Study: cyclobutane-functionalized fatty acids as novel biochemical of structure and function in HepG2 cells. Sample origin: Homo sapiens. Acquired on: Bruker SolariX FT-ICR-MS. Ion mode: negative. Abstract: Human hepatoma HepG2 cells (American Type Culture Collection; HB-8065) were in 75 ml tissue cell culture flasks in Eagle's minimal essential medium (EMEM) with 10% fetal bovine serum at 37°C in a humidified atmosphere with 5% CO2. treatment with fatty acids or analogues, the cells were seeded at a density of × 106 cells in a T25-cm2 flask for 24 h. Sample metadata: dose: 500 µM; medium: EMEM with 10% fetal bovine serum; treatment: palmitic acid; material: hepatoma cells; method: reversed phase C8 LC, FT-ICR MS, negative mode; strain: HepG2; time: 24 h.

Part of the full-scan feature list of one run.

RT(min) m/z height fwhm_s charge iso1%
28.13 845.514 1.0e5 8 - -
28.13 743.526 8.9e4 13 - -
28.16 776.488 1.0e5 5 - -
28.20 288.175 8.9e4 10 - -
28.22 779.561 8.7e4 8 - -
28.23 827.085 1.3e5 7 - -
28.28 975.736 1.1e5 6 - -
28.28 717.512 1.0e5 6 - -
28.34 951.734 1.2e5 4 - -
28.42 899.711 1.2e5 6 - -
28.50 443.879 7.9e4 12 - -
28.51 888.677 1.0e5 12 - -
28.54 925.725 1.2e5 15 - -
28.56 952.743 1.0e5 5 - -
28.59 887.761 1.2e5 10 - -
28.62 671.068 1.1e5 35 - -
28.77 954.757 1.1e5 8 - -
28.77 291.924 1.0e5 8 - -
28.80 827.086 8.9e4 18 - -
28.80 283.252 8.1e4 7 - -
28.89 915.741 1.2e5 11 - -
28.90 766.522 7.4e4 7 - -
28.92 748.553 9.1e4 9 - -
28.93 776.508 1.2e5 26 - -
28.93 258.859 9.8e4 22 - -
29.02 955.768 9.0e4 10 - -
29.05 827.084 1.2e5 7 - -
29.05 301.269 9.5e4 7 - -
29.11 292.596 8.9e4 15 - -
29.17 292.931 6.2e4 7 - -
29.24 258.859 7.5e4 8 - -
29.26 891.741 9.4e4 4 - -
29.27 776.508 9.9e4 8 - -
29.39 671.069 1.0e5 30 - -
29.41 907.763 1.2e5 9 - -
29.50 875.712 1.3e5 29 - -
29.50 716.509 7.3e4 6 - -
29.51 889.719 9.6e4 6 - -
29.60 876.716 7.6e4 8 - -
29.66 850.701 8.0e4 8 - -
29.71 804.547 1.1e5 9 - -
29.71 716.509 7.3e4 10 - -
29.72 879.744 1.2e5 9 - -
29.80 671.069 1.1e5 12 - -
29.81 1212.958 1.2e5 8 - -
29.84 849.698 1.1e5 20 - -
29.87 875.713 8.3e4 9 - -
29.92 804.547 1.0e5 5 - -
29.95 827.083 1.1e5 6 - -
30.04 297.278 7.0e4 7 - -
30.05 776.498 8.3e4 22 - -
30.07 738.492 1.0e5 27 - -
30.07 671.069 8.8e4 11 - -
30.11 719.528 9.9e4 19 - -
30.15 806.572 1.3e5 27 - -
30.17 716.509 8.7e4 6 - -
30.20 827.083 1.3e5 9 - -
30.27 751.516 9.7e4 11 - -
30.35 671.069 7.8e4 7 - -
30.38 764.506 6.5e4 7 - -
30.42 740.507 8.6e4 18 - -
30.44 827.084 1.0e5 4 - -
30.53 738.492 1.1e5 23 - -
30.57 829.560 9.8e4 6 - -
30.57 742.524 8.1e4 7 - -
30.59 766.498 9.1e4 10 - -
30.63 714.492 6.6e4 7 - -
30.65 827.086 8.8e4 5 - -
30.68 259.193 6.7e4 10 - -
30.71 888.713 1.1e5 7 - -
30.71 776.498 8.2e4 18 - -
30.78 806.572 8.9e4 11 - -
30.78 827.085 8.3e4 10 - -
30.86 888.716 8.5e4 9 - -
30.89 748.552 1.1e5 5 - -
30.92 738.491 9.1e4 6 - -
30.95 716.508 1.0e5 19 - -
31.05 844.511 9.7e4 8 - -
31.11 716.509 1.3e5 12 - -
31.12 764.505 1.0e5 7 - -
31.14 748.552 1.2e5 15 - -
31.14 887.710 9.0e4 11 - -
31.26 671.069 1.0e5 10 - -
31.29 738.492 1.1e5 16 - -
31.33 649.840 7.8e4 7 - -
31.38 766.522 1.3e5 29 - -
31.41 804.547 1.3e5 64 - -
31.42 887.710 1.1e5 16 - -
31.42 740.507 9.4e4 9 - -
31.48 779.535 9.4e4 8 - -
31.53 716.508 1.2e5 18 - -
31.65 827.084 9.9e4 6 - -
31.75 738.492 1.1e5 24 - -
31.75 459.196 6.9e4 9 - -
31.75 259.193 6.2e4 11 - -
31.77 766.522 1.1e5 26 - -
31.81 776.556 8.7e4 13 - -
31.83 258.858 1.3e5 372 - -
31.83 844.511 1.0e5 6 - -
31.84 829.559 1.1e5 13 - -
